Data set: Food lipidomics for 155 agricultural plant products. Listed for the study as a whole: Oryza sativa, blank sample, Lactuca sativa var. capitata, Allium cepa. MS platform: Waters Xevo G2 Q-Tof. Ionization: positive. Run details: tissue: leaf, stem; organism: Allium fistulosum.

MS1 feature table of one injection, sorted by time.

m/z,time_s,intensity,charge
324.290,100,9.8e2,-
318.286,100,4.8e2,-
146.980,100,4.5e2,-
584.418,100,3.4e2,-
583.431,101,4.3e2,-
171.146,101,3.5e2,-
409.269,101,8.4e2,-
444.413,101,3.3e2,-
522.345,102,6.3e2,1
286.314,102,4.4e2,-
170.129,103,6.6e2,-
228.201,103,3.2e2,-
326.379,103,5.3e2,1
272.253,103,5.0e2,-
300.289,103,2.9e2,-
478.293,103,1.5e3,-
149.022,104,6.7e2,-
241.207,104,3.3e2,-
479.309,104,2.9e2,-
401.388,104,5.7e2,-
333.321,104,5.3e2,-
584.413,105,3.9e2,-
478.285,105,1.0e3,-
619.444,105,3.8e2,-
444.407,105,4.6e2,-
556.439,105,3.6e2,-
330.298,105,6.8e2,-
111.095,105,5.0e2,-
340.399,105,4.8e2,-
1016.816,105,3.4e2,-
602.428,106,4.4e2,-
340.389,106,5.0e2,-
618.430,106,8.5e2,-
190.958,106,7.4e2,-
188.960,106,6.3e2,-
349.253,107,7.6e2,-
149.025,107,5.1e2,-
532.367,107,4.0e2,-
518.341,107,9.4e2,1
546.370,107,6.6e2,-
129.103,107,3.7e2,-
604.413,107,3.0e2,-
547.364,108,4.9e2,-
316.286,108,4.6e2,-
170.132,108,4.5e2,-
546.340,108,4.4e2,-
355.286,108,3.2e2,-
356.303,108,5.2e2,-
207.160,108,3.1e2,-
444.400,109,4.5e2,-
583.405,109,4.1e2,-
118.086,109,5.3e2,-
346.330,109,7.6e2,-
355.274,109,2.7e2,-
171.147,110,5.3e2,-
401.379,110,4.0e2,-
149.021,110,5.4e2,-
118.090,110,2.7e2,-
342.300,110,2.7e2,-
144.980,110,3.8e2,-
424.365,110,3.6e2,-
357.356,111,1.2e3,-
170.128,111,9.7e2,-
318.300,111,8.8e2,-
601.435,111,7.9e2,-
319.301,111,3.4e2,-
618.440,111,3.5e2,-
584.420,111,2.8e2,-
146.982,111,2.6e2,-
617.430,111,3.8e2,-
228.231,111,2.9e2,-
585.429,111,2.8e2,-
1350.767,111,3.3e2,-
615.241,112,1.1e3,1
1013.067,112,1.0e3,-
1012.572,112,4.3e2,-
633.410,112,2.8e2,-
171.151,112,2.8e2,-
585.401,112,2.6e2,-
614.244,112,6.8e2,-
583.400,112,3.5e2,-
615.249,113,9.8e2,-
1012.805,113,8.8e2,2
1351.085,113,4.1e2,-
1013.560,113,6.0e2,-
300.291,113,5.8e2,-
520.342,113,6.1e2,-
241.205,113,3.5e2,-
522.347,114,7.0e2,-
261.226,114,6.2e2,-
1350.416,114,4.8e2,-
614.482,114,3.0e2,-
658.505,114,2.7e2,-
190.958,114,8.1e2,-
601.443,114,4.4e2,-
149.028,114,3.8e2,-
1012.560,114,3.3e2,-
1013.048,114,6.4e2,-
144.982,114,5.5e2,-
617.404,114,4.0e2,-
